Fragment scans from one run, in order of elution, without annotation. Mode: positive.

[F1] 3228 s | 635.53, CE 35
mz <- c(208.35, 219.34, 232.26, 233.27, 234.21, 235.26, 238.32, 249.32, 398.42, 400.40, 401.47, 413.53, 414.51, 415.52, 458.42, 521.53, 536.46, 537.55, 538.56, 549.54, 550.54, 573.53, 574.57, 575.57, 599.51, 616.65, 617.55, 618.48)
intensity <- c(6, 6, 7, 16, 18, 7, 6, 6, 8, 7, 6, 6, 7, 7, 8, 7, 63, 55, 24, 6, 9, 7, 11, 14, 19, 27, 100, 12)

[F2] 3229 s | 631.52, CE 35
mz <- c(221.30, 232.29, 233.21, 234.25, 238.30, 247.33, 261.33, 298.47, 329.54, 385.01, 386.30, 400.49, 413.48, 443.66, 533.66, 534.51, 535.48, 536.54, 537.52, 548.53, 555.68, 571.66, 572.62, 573.51, 579.59, 597.64, 614.88, 615.58)
intensity <- c(6, 8, 10, 9, 6, 6, 5, 6, 5, 6, 8, 9, 6, 5, 10, 47, 58, 34, 11, 6, 5, 8, 7, 8, 6, 18, 24, 100)

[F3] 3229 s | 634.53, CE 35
mz <- c(221.26, 232.23, 233.27, 234.24, 235.38, 240.36, 246.40, 302.38, 305.58, 371.36, 373.41, 399.52, 413.47, 414.47, 415.54, 443.64, 535.50, 536.52, 537.55, 538.48, 549.24, 572.52, 573.57, 574.62, 598.08, 598.88, 615.66, 616.52)
intensity <- c(6, 8, 11, 14, 7, 6, 8, 6, 6, 7, 7, 6, 6, 8, 7, 6, 72, 78, 28, 6, 13, 8, 6, 9, 6, 8, 24, 100)

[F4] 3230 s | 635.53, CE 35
mz <- c(233.24, 234.35, 235.24, 293.41, 300.29, 316.37, 372.42, 373.45, 387.47, 397.37, 400.60, 401.49, 415.48, 444.59, 457.37, 465.46, 466.58, 499.94, 519.59, 536.42, 537.50, 538.51, 549.54, 574.59, 575.47, 599.67, 616.78, 617.58)
intensity <- c(11, 19, 9, 10, 7, 7, 7, 10, 7, 8, 7, 12, 7, 7, 7, 7, 7, 7, 9, 100, 68, 21, 8, 11, 9, 16, 56, 98)

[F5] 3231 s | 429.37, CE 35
mz <- c(137.09, 149.15, 163.11, 164.07, 165.12, 166.20, 175.21, 177.20, 179.15, 187.24, 189.08, 191.20, 201.10, 203.36, 205.16, 215.26, 219.20, 233.21, 303.22, 317.38, 359.20, 373.31, 384.39, 387.50, 401.42, 402.56, 411.34, 412.53)
intensity <- c(5, 6, 18, 21, 100, 7, 7, 5, 2, 3, 3, 7, 5, 3, 34, 2, 8, 6, 4, 3, 2, 3, 3, 4, 10, 3, 18, 6)

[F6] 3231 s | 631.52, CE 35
mz <- c(232.23, 233.26, 234.29, 248.37, 299.31, 300.31, 316.50, 385.45, 386.34, 396.41, 397.46, 398.54, 414.49, 437.43, 465.37, 518.64, 533.65, 534.58, 535.48, 536.55, 537.52, 548.46, 555.56, 573.48, 596.61, 597.58, 614.53, 615.57)
intensity <- c(9, 16, 9, 7, 6, 5, 5, 7, 5, 5, 5, 5, 5, 9, 5, 6, 13, 55, 77, 39, 8, 5, 7, 8, 6, 17, 29, 100)

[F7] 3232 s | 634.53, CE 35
mz <- c(232.27, 233.36, 234.32, 248.32, 250.41, 261.17, 277.39, 307.62, 352.49, 386.47, 398.50, 399.46, 401.44, 414.40, 437.45, 466.62, 517.61, 534.84, 535.51, 536.53, 537.52, 538.64, 573.51, 574.53, 598.61, 615.60, 616.57, 617.26)
intensity <- c(8, 11, 13, 5, 5, 5, 5, 5, 6, 8, 6, 5, 5, 6, 5, 10, 5, 6, 70, 69, 27, 7, 9, 6, 14, 31, 100, 5)

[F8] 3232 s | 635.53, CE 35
mz <- c(233.34, 234.25, 235.33, 237.21, 249.33, 253.35, 263.26, 299.25, 385.54, 387.54, 397.51, 399.37, 414.36, 463.37, 521.04, 535.66, 536.70, 537.58, 538.55, 539.69, 549.37, 550.55, 574.42, 575.57, 581.53, 599.62, 616.90, 617.61)
intensity <- c(9, 14, 11, 7, 7, 9, 9, 7, 8, 10, 9, 7, 7, 8, 7, 17, 96, 84, 33, 12, 18, 13, 8, 8, 8, 25, 72, 100)

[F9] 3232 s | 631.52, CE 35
mz <- c(219.41, 221.24, 222.23, 232.36, 233.29, 234.35, 235.22, 236.11, 315.45, 381.43, 398.39, 414.43, 437.55, 443.49, 515.47, 532.54, 533.47, 534.55, 535.53, 536.59, 547.72, 571.58, 578.63, 587.37, 596.42, 613.50, 614.57, 615.36)
intensity <- c(6, 6, 7, 10, 12, 6, 7, 6, 6, 6, 8, 7, 11, 6, 6, 8, 50, 100, 48, 19, 6, 8, 6, 6, 26, 29, 88, 7)

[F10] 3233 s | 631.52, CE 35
mz <- c(220.28, 231.22, 232.31, 233.30, 234.26, 248.26, 249.26, 341.46, 372.45, 385.44, 397.49, 398.50, 399.48, 413.47, 532.50, 533.62, 534.57, 535.44, 536.50, 537.51, 547.48, 548.55, 596.64, 597.69, 613.62, 614.62, 615.62, 616.60)
intensity <- c(8, 10, 20, 27, 16, 9, 10, 8, 9, 11, 9, 8, 8, 12, 15, 62, 93, 100, 65, 15, 17, 17, 9, 10, 53, 52, 64, 39)

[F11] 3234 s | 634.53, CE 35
mz <- c(233.33, 234.27, 235.33, 238.09, 249.32, 278.35, 292.46, 298.23, 316.56, 372.46, 384.44, 396.38, 414.44, 437.56, 465.53, 466.50, 521.50, 534.63, 535.56, 536.47, 537.47, 549.57, 573.56, 574.53, 598.66, 615.63, 616.60, 617.50)
intensity <- c(13, 9, 7, 6, 6, 6, 7, 8, 6, 8, 7, 6, 6, 6, 6, 6, 6, 19, 82, 73, 33, 7, 10, 9, 21, 46, 100, 6)

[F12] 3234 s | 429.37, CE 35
mz <- c(137.20, 149.18, 163.07, 165.08, 173.17, 175.21, 177.24, 179.22, 187.23, 189.22, 191.15, 201.21, 203.20, 205.13, 215.28, 219.33, 233.21, 247.21, 261.22, 289.32, 303.35, 317.20, 331.28, 345.45, 359.43, 373.44, 401.45, 411.39)
intensity <- c(4, 5, 23, 100, 3, 8, 5, 3, 4, 4, 8, 6, 3, 21, 5, 8, 5, 3, 2, 3, 4, 3, 3, 3, 3, 3, 17, 20)

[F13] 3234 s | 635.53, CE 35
mz <- c(233.12, 234.15, 235.21, 237.32, 249.20, 255.48, 299.34, 319.42, 373.53, 387.46, 400.48, 401.61, 414.53, 415.33, 416.60, 439.76, 535.65, 536.52, 537.53, 538.53, 539.54, 550.52, 573.65, 574.59, 576.53, 599.59, 616.67, 617.55)
intensity <- c(11, 21, 10, 6, 8, 7, 6, 6, 7, 9, 6, 7, 8, 6, 6, 6, 13, 100, 90, 24, 8, 6, 10, 13, 8, 18, 39, 95)

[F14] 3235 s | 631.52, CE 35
mz <- c(231.31, 232.29, 233.35, 234.39, 297.49, 371.53, 372.62, 384.46, 385.54, 396.46, 398.51, 399.42, 412.55, 413.47, 442.41, 464.49, 518.53, 533.51, 534.49, 535.57, 536.51, 547.50, 554.50, 571.64, 572.51, 596.56, 613.64, 614.66)
intensity <- c(10, 10, 12, 12, 9, 7, 7, 9, 7, 6, 7, 8, 6, 7, 6, 7, 6, 53, 71, 54, 17, 6, 6, 6, 7, 16, 35, 100)

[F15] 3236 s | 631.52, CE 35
mz <- c(231.29, 232.27, 233.25, 234.35, 247.25, 248.45, 300.41, 385.42, 397.53, 412.60, 413.45, 437.47, 488.62, 518.61, 532.68, 533.71, 534.60, 535.48, 536.46, 537.54, 547.50, 548.45, 573.51, 598.75, 613.59, 614.59, 615.55, 616.51)
intensity <- c(9, 16, 17, 18, 9, 8, 7, 9, 7, 7, 9, 8, 8, 7, 14, 57, 59, 100, 51, 22, 19, 13, 13, 9, 39, 48, 47, 36)

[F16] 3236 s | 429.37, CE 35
mz <- c(137.06, 149.17, 163.18, 165.07, 175.13, 177.02, 179.18, 187.12, 189.22, 191.21, 201.18, 203.15, 205.22, 215.21, 219.27, 233.17, 261.23, 275.24, 289.31, 303.37, 317.31, 331.29, 341.11, 345.36, 383.37, 387.33, 401.49, 411.51)
intensity <- c(5, 6, 19, 100, 9, 5, 2, 2, 4, 7, 6, 4, 19, 3, 10, 4, 2, 2, 4, 5, 3, 4, 3, 3, 3, 3, 16, 18)

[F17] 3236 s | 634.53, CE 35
mz <- c(223.20, 233.27, 234.26, 299.40, 316.32, 385.46, 386.40, 399.59, 401.36, 414.31, 465.35, 466.39, 517.51, 520.69, 534.72, 535.45, 536.56, 537.60, 538.59, 548.51, 573.49, 574.53, 580.80, 589.34, 598.63, 615.71, 616.54, 617.42)
intensity <- c(5, 10, 12, 6, 5, 5, 5, 6, 5, 8, 6, 6, 6, 5, 7, 55, 79, 27, 7, 9, 8, 11, 6, 6, 18, 31, 100, 8)

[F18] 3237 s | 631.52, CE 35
mz <- c(221.38, 232.15, 233.26, 239.42, 281.46, 290.35, 369.45, 383.40, 384.56, 386.42, 396.63, 398.59, 412.41, 435.44, 437.47, 464.47, 519.64, 533.50, 534.53, 535.50, 536.59, 548.74, 569.25, 572.45, 578.52, 596.66, 613.55, 614.59)
intensity <- c(7, 10, 11, 6, 6, 6, 8, 7, 8, 6, 6, 7, 6, 7, 6, 7, 10, 53, 80, 61, 15, 6, 12, 9, 6, 20, 10, 100)

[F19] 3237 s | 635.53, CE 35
mz <- c(231.92, 233.34, 234.35, 235.28, 247.19, 260.37, 262.06, 316.40, 370.43, 374.60, 387.40, 415.40, 445.75, 467.18, 535.50, 536.57, 537.60, 538.64, 539.61, 549.44, 550.41, 558.62, 573.60, 575.54, 590.52, 599.36, 616.61, 617.63)
intensity <- c(6, 15, 12, 7, 6, 7, 6, 7, 5, 6, 6, 6, 7, 8, 10, 77, 82, 17, 6, 7, 9, 6, 8, 10, 6, 19, 17, 100)

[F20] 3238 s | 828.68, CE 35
mz <- c(351.43, 352.37, 353.43, 354.46, 355.51, 536.57, 537.48, 538.51, 539.51, 540.50, 541.49, 542.52, 543.41, 626.62, 627.66, 628.58, 629.61, 643.92, 644.83, 645.68, 646.62, 647.60, 648.69, 793.49, 794.50, 795.46, 811.34, 812.38)
intensity <- c(5, 5, 6, 4, 3, 8, 12, 17, 22, 18, 14, 7, 4, 7, 16, 9, 3, 26, 75, 100, 68, 20, 5, 3, 9, 6, 3, 4)

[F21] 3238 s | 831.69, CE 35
mz <- c(535.30, 536.43, 537.47, 538.48, 539.49, 540.48, 541.45, 542.41, 543.58, 544.52, 647.55)
intensity <- c(3, 10, 33, 71, 100, 92, 61, 35, 15, 5, 2)

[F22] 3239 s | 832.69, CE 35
mz <- c(536.52, 537.48, 538.49, 539.47, 540.51, 541.47, 542.51, 543.52, 544.63)
intensity <- c(5, 18, 46, 95, 100, 85, 46, 23, 6)

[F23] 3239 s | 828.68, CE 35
mz <- c(351.32, 521.67, 533.36, 534.59, 535.48, 536.46, 537.54, 538.53, 539.43, 540.49, 541.46, 542.46, 543.50, 544.65, 550.78, 644.02, 645.64, 699.69, 770.03, 793.50, 811.81)
intensity <- c(5, 3, 4, 16, 15, 55, 57, 100, 83, 72, 34, 16, 12, 7, 3, 4, 6, 3, 3, 4, 10)

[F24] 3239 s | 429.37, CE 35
mz <- c(137.09, 149.19, 159.28, 163.15, 165.12, 175.31, 177.18, 179.21, 187.23, 189.19, 191.03, 201.27, 203.16, 205.16, 215.28, 219.23, 233.27, 247.20, 261.29, 289.25, 303.34, 317.36, 331.43, 341.10, 359.40, 373.39, 401.49, 411.43)
intensity <- c(6, 6, 3, 22, 100, 8, 5, 3, 3, 3, 8, 8, 4, 24, 4, 9, 4, 3, 3, 4, 5, 5, 3, 3, 3, 4, 20, 22)

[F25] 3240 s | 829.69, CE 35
mz <- c(350.25, 351.45, 352.48, 353.50, 354.38, 355.46, 536.68, 537.51, 538.44, 539.51, 540.48, 541.53, 542.48, 543.56, 544.57, 627.71, 628.71, 629.72, 630.81, 644.72, 645.64, 646.64, 647.62, 648.64, 795.08, 795.72, 796.67, 813.68)
intensity <- c(3, 3, 5, 4, 5, 3, 4, 10, 16, 31, 29, 19, 15, 7, 2, 8, 15, 6, 3, 12, 64, 100, 67, 16, 4, 6, 7, 3)

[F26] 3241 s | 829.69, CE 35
mz <- c(535.43, 536.59, 537.48, 538.45, 539.48, 540.48, 541.48, 542.49, 543.37)
intensity <- c(6, 31, 56, 86, 100, 74, 51, 36, 11)

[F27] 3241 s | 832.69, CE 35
mz <- c(536.34, 537.66, 538.50, 539.50, 540.42, 541.43, 542.44, 543.49, 544.49, 545.59)
intensity <- c(2, 24, 53, 92, 100, 81, 55, 17, 6, 2)

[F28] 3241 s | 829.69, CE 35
mz <- c(533.48, 534.78, 535.44, 536.47, 537.46, 538.52, 539.50, 540.43, 541.42, 542.54, 543.51, 544.51, 558.63, 593.32, 601.59, 644.40, 645.29, 646.62, 661.76, 730.35)
intensity <- c(2, 4, 19, 49, 94, 100, 96, 57, 40, 21, 6, 4, 2, 4, 3, 7, 4, 4, 5, 2)

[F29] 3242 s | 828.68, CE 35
mz <- c(274.64, 309.60, 341.52, 420.89, 436.02, 530.12, 533.17, 534.43, 535.53, 536.54, 537.49, 538.49, 539.52, 540.50, 541.51, 542.53, 543.49, 565.72, 568.60, 643.41, 644.76, 705.89, 741.34, 747.39, 754.25, 765.61, 809.85, 811.83)
intensity <- c(3, 6, 3, 3, 3, 3, 11, 15, 40, 75, 93, 91, 100, 64, 45, 17, 9, 3, 3, 8, 3, 2, 3, 5, 2, 5, 3, 7)

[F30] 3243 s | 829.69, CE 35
mz <- c(351.44, 352.53, 353.42, 354.40, 355.41, 536.49, 537.39, 538.48, 539.47, 540.50, 541.48, 542.47, 543.56, 544.56, 571.04, 626.99, 627.74, 628.65, 629.59, 630.67, 644.75, 645.64, 646.64, 647.67, 648.69, 794.47, 795.50, 796.50)
intensity <- c(3, 5, 5, 3, 4, 3, 6, 15, 25, 22, 15, 9, 4, 3, 2, 3, 7, 11, 7, 3, 24, 65, 100, 58, 14, 4, 9, 4)

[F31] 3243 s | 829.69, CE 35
mz <- c(535.51, 536.49, 537.54, 538.51, 539.45, 540.47, 541.47, 542.53, 543.64, 544.60, 645.56)
intensity <- c(7, 23, 49, 88, 100, 86, 45, 23, 5, 2, 2)

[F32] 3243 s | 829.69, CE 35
mz <- c(517.22, 534.47, 535.50, 536.42, 537.38, 538.42, 539.50, 540.47, 541.59, 542.48, 543.52, 551.58, 570.42, 591.45, 599.86, 627.60, 644.62, 645.37, 663.56, 723.83, 755.89, 811.93)
intensity <- c(4, 13, 22, 42, 89, 100, 98, 64, 52, 14, 6, 2, 3, 2, 3, 5, 6, 2, 3, 2, 2, 3)

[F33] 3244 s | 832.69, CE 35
mz <- c(536.55, 537.49, 538.45, 539.49, 540.48, 541.50, 542.49, 543.46, 544.54)
intensity <- c(5, 15, 47, 72, 100, 76, 44, 17, 4)

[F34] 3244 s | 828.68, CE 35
mz <- c(309.53, 337.45, 361.34, 372.27, 533.35, 534.53, 535.42, 536.44, 537.44, 538.44, 539.45, 540.47, 541.56, 542.60, 543.60, 544.58, 545.59, 560.54, 585.51, 643.82, 698.46, 709.24, 747.49, 765.59, 781.18, 782.56, 810.90, 811.69)
intensity <- c(4, 3, 4, 3, 5, 12, 33, 83, 100, 97, 92, 75, 29, 18, 9, 8, 4, 3, 3, 5, 4, 3, 5, 4, 3, 3, 7, 5)

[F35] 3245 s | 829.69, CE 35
mz <- c(350.42, 351.38, 352.47, 353.47, 354.48, 355.47, 536.43, 537.43, 538.53, 539.51, 540.55, 541.47, 542.47, 543.49, 544.62, 627.73, 628.66, 629.62, 644.75, 645.67, 646.62, 647.68, 648.70, 794.66, 795.52, 796.54, 813.28, 814.26)
intensity <- c(2, 3, 5, 4, 4, 3, 3, 7, 15, 22, 18, 17, 7, 5, 2, 7, 11, 7, 21, 66, 100, 58, 18, 5, 7, 5, 3, 2)

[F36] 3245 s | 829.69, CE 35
mz <- c(534.67, 535.50, 536.42, 537.48, 538.52, 539.47, 540.48, 541.48, 542.49, 543.49, 544.48, 645.95, 812.69)
intensity <- c(3, 7, 31, 61, 83, 100, 83, 58, 26, 9, 2, 3, 4)

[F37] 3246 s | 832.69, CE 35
mz <- c(536.42, 537.52, 538.52, 539.50, 540.48, 541.47, 542.49, 543.56, 544.49, 648.80)
intensity <- c(3, 21, 44, 93, 100, 88, 52, 20, 5, 2)

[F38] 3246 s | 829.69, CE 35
mz <- c(309.49, 434.66, 440.41, 534.14, 535.44, 536.55, 537.48, 538.46, 539.46, 540.47, 541.60, 542.60, 543.51, 545.57, 593.53)
intensity <- c(2, 2, 2, 5, 11, 39, 51, 100, 93, 82, 37, 19, 8, 4, 5)

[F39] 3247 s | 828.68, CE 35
mz <- c(338.36, 351.46, 521.38, 533.66, 534.54, 535.56, 536.46, 537.41, 538.45, 539.55, 540.54, 541.50, 542.54, 544.17, 545.38, 558.67, 643.90, 661.43, 680.56, 765.64, 774.63, 811.07)
intensity <- c(4, 3, 3, 11, 15, 30, 50, 67, 100, 72, 46, 20, 13, 2, 3, 2, 2, 5, 2, 5, 4, 3)

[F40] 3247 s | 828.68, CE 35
mz <- c(350.41, 351.40, 352.40, 353.44, 354.46, 355.53, 536.52, 537.54, 538.54, 539.46, 540.48, 541.50, 542.52, 625.54, 626.59, 627.70, 628.66, 643.88, 644.71, 645.67, 646.67, 647.63, 648.62, 793.46, 794.57, 795.59, 812.45)
intensity <- c(2, 4, 6, 4, 4, 2, 4, 9, 12, 15, 10, 7, 4, 3, 9, 11, 7, 22, 62, 100, 59, 18, 3, 4, 8, 4, 3)

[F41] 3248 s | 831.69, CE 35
mz <- c(535.93, 536.83, 537.68, 538.50, 539.54, 540.50, 541.49, 542.46, 543.58)
intensity <- c(4, 14, 33, 59, 97, 100, 62, 45, 20)

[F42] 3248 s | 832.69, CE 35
mz <- c(537.41, 538.50, 539.60, 540.49, 541.42, 542.49, 543.46, 544.52)
intensity <- c(17, 40, 100, 82, 84, 48, 17, 3)

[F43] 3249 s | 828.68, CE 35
mz <- c(350.50, 367.52, 533.54, 534.95, 535.58, 536.47, 537.43, 538.43, 539.53, 540.50, 541.55, 542.43, 543.26, 543.89, 544.61)
intensity <- c(2, 3, 3, 11, 14, 28, 66, 68, 100, 75, 33, 22, 3, 3, 2)

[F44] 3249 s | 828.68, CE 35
mz <- c(341.51, 424.56, 533.50, 534.47, 535.43, 536.53, 537.47, 538.47, 539.54, 540.50, 541.42, 542.58, 544.42, 593.55, 615.85, 626.95, 644.84, 661.38, 765.57)
intensity <- c(3, 2, 5, 10, 31, 43, 47, 53, 100, 45, 29, 10, 4, 3, 2, 3, 2, 2, 3)

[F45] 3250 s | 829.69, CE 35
mz <- c(350.36, 351.52, 352.39, 353.40, 354.37, 355.46, 536.62, 537.54, 538.42, 539.45, 540.46, 541.51, 542.48, 543.62, 572.59, 627.70, 628.68, 629.62, 630.66, 644.90, 645.81, 646.74, 647.67, 648.60, 794.52, 795.53, 796.47)
intensity <- c(2, 4, 4, 5, 5, 2, 2, 6, 12, 18, 18, 15, 8, 3, 2, 9, 13, 7, 3, 15, 76, 100, 57, 18, 3, 6, 4)

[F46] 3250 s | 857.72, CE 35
mz <- c(275.36, 277.62, 333.39, 350.49, 351.41, 352.37, 353.40, 354.34, 355.44, 356.48, 529.58, 533.71, 551.67, 552.65, 558.57, 569.65, 570.68, 571.66, 627.48, 628.54, 629.58, 630.63, 645.06, 645.75, 646.68, 647.63, 648.68, 691.75)
intensity <- c(3, 2, 2, 5, 10, 19, 20, 17, 13, 6, 3, 4, 6, 7, 4, 4, 3, 4, 18, 22, 14, 4, 8, 51, 100, 47, 13, 2)

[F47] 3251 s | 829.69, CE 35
mz <- c(247.03, 535.62, 536.48, 537.42, 538.48, 539.47, 540.48, 541.44, 542.50, 543.53, 544.41, 593.37, 646.72, 785.49)
intensity <- c(2, 9, 22, 46, 86, 100, 97, 60, 31, 5, 2, 3, 3, 3)

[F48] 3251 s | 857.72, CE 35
mz <- c(275.44, 277.45, 349.39, 350.50, 351.39, 352.39, 353.39, 354.44, 355.38, 514.81, 549.96, 550.75, 551.70, 552.74, 557.70, 569.53, 570.58, 572.68, 626.65, 627.63, 628.59, 629.68, 644.04, 644.69, 645.68, 646.63, 647.64, 689.76)
intensity <- c(4, 3, 6, 7, 15, 27, 28, 18, 7, 4, 4, 7, 8, 6, 4, 4, 5, 3, 21, 26, 25, 8, 9, 64, 100, 68, 27, 4)

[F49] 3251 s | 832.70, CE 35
mz <- c(537.43, 538.52, 539.48, 540.48, 541.49, 542.50, 543.48, 544.48)
intensity <- c(20, 37, 90, 100, 100, 60, 18, 4)

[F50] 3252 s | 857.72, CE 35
mz <- c(275.26, 276.35, 333.47, 346.53, 349.38, 350.45, 351.48, 352.41, 353.45, 354.40, 355.42, 356.46, 530.52, 550.57, 551.62, 552.62, 570.72, 626.60, 627.68, 628.67, 629.60, 630.65, 644.72, 645.67, 646.65, 647.64, 648.66, 649.61)
intensity <- c(3, 4, 3, 3, 4, 7, 16, 21, 30, 20, 12, 6, 3, 6, 7, 5, 6, 7, 28, 29, 20, 7, 48, 87, 100, 76, 25, 6)

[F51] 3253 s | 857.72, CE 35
mz <- c(350.37, 351.38, 352.43, 353.51, 354.45, 355.40, 356.46, 514.61, 515.59, 528.56, 550.54, 551.61, 552.61, 553.61, 557.43, 559.66, 570.59, 626.62, 627.66, 628.65, 629.72, 644.09, 644.91, 645.73, 646.61, 647.63, 648.74, 794.53)
intensity <- c(9, 21, 25, 26, 16, 9, 5, 4, 4, 4, 9, 9, 4, 4, 4, 4, 4, 26, 38, 21, 7, 8, 97, 100, 68, 25, 5, 4)

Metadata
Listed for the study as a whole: Medicago truncatula, blank sample
Acquired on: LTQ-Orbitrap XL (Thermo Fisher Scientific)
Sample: tissue: shoot; cultivar: Jemalong A17; organism: Medicago truncatula; treatment: 13C-labeled
Title: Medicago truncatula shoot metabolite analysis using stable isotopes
